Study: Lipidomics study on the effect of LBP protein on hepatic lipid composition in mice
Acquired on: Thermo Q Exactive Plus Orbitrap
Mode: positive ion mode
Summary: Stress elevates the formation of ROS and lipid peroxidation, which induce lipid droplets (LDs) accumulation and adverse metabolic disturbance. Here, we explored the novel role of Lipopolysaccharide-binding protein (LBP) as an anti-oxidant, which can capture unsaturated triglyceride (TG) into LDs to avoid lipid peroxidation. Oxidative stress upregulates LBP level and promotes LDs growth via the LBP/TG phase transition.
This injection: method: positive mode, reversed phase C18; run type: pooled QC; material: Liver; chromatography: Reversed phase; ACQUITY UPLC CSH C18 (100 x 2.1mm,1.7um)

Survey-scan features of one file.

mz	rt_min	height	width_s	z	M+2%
1052.862	15.37	7.7e6	5	1	31
1018.784	15.37	6.7e6	5	1	-
1038.848	15.37	5.3e6	5	1	40
936.803	15.37	4.4e6	5	1	-
752.673	15.37	3.6e6	5	1	-
242.196	15.37	3.3e6	5	-	-
825.697	15.37	1.8e6	10	-	-
944.817	15.37	1.8e6	12	-	-
1029.866	15.37	1.4e6	7	-	-
648.508	15.37	1.0e6	5	-	-
383.330	15.37	9.6e5	11	-	-
926.814	15.39	1.3e7	13	1	22
912.802	15.39	8.2e6	9	1	-
1044.799	15.39	6.2e6	5	1	-
847.677	15.39	4.8e6	11	1	-
1425.975	15.39	3.1e6	7	1	-
210.683	15.39	2.4e6	17	-	-
210.928	15.39	2.3e6	16	-	-
630.618	15.39	2.3e6	11	-	-
521.455	15.39	2.1e6	7	-	-
884.771	15.39	1.9e6	21	-	-
949.722	15.39	1.6e6	6	-	-
1443.003	15.41	1.3e7	7	1	45
881.739	15.41	8.6e6	21	-	-
947.708	15.41	3.5e6	5	-	-
1014.845	15.41	2.5e6	9	-	-
952.830	15.43	1.6e7	7	1	26
916.794	15.43	1.3e7	10	1	-
938.817	15.43	1.2e7	6	1	-
217.181	15.43	9.5e6	7	2	-
976.831	15.43	7.9e6	7	1	-
873.693	15.43	6.8e6	6	1	-
962.816	15.43	5.9e6	6	1	-
217.432	15.43	5.9e6	6	-	-
223.181	15.43	5.7e6	6	-	-
897.695	15.43	5.7e6	5	1	-
223.432	15.43	3.8e6	8	-	-
223.188	15.43	3.6e6	6	-	-
235.685	15.43	2.8e6	7	-	-
889.666	15.43	2.0e6	5	-	-
235.691	15.43	1.5e6	5	-	-
1451.991	15.44	1.6e7	8	1	39
571.471	15.44	6.5e6	6	1	-
217.187	15.44	5.9e6	7	-	-
547.471	15.44	4.6e6	8	1	-
851.712	15.44	3.7e6	6	-	-
217.438	15.44	3.6e6	6	-	-
223.438	15.44	2.3e6	10	-	-
229.684	15.46	9.0e6	13	-	-
573.487	15.46	8.7e6	8	-	-
602.522	15.46	7.7e6	12	1	-
989.836	15.46	6.6e6	14	-	-
229.935	15.46	5.7e6	13	-	-
229.692	15.46	5.5e6	13	2	-
806.714	15.46	4.0e6	4	-	-
229.942	15.46	3.6e6	7	-	-
902.728	15.46	1.6e6	10	-	-
269.226	15.47	1.1e7	8	1	-
967.757	15.47	4.2e6	5	-	-
210.133	15.47	1.3e6	38	-	-
964.833	15.49	1.5e7	16	1	-
223.685	15.49	1.5e7	16	-	-
1020.800	15.49	1.2e7	5	1	-
597.487	15.49	1.2e7	5	1	-
223.691	15.49	9.9e6	5	-	-
223.936	15.49	9.1e6	15	-	-
223.942	15.49	5.5e6	5	-	-
1474.978	15.49	2.6e6	9	-	-
627.535	15.49	2.6e6	4	-	-
576.506	15.49	2.4e6	19	-	-
866.770	15.49	2.0e6	4	-	-
877.726	15.51	6.0e6	4	-	-
969.829	15.51	1.9e6	4	-	-
880.737	15.53	1.4e7	5	-	-
945.658	15.53	1.2e7	5	-	-
236.196	15.53	1.2e7	5	2	-
945.884	15.53	1.0e7	4	-	-
236.447	15.53	8.4e6	5	-	-
1495.033	15.53	7.8e6	14	1	54
945.680	15.53	6.3e6	5	-	-
647.503	15.53	6.1e6	6	-	-
927.740	15.53	5.7e6	4	1	-
1479.014	15.53	2.0e6	12	-	-
930.753	15.54	8.0e6	5	1	-
1000.831	15.54	6.7e6	6	1	-
985.795	15.54	3.9e6	7	1	-
938.777	15.56	4.0e6	8	-	-
1498.048	15.56	1.5e6	6	-	-
301.224	15.58	7.8e6	9	-	-
936.794	15.58	2.0e6	6	-	-
956.769	15.60	9.5e6	6	1	-
1038.846	15.60	5.9e6	4	-	-
1040.858	15.60	2.3e6	5	-	-
242.189	15.61	7.9e6	5	2	-
1022.814	15.61	7.1e6	8	-	-
863.691	15.61	7.0e6	4	1	-
1052.862	15.61	6.7e6	4	1	-
973.725	15.61	6.2e6	4	-	-
242.439	15.61	5.9e6	4	-	-
1024.828	15.61	3.2e6	4	-	-
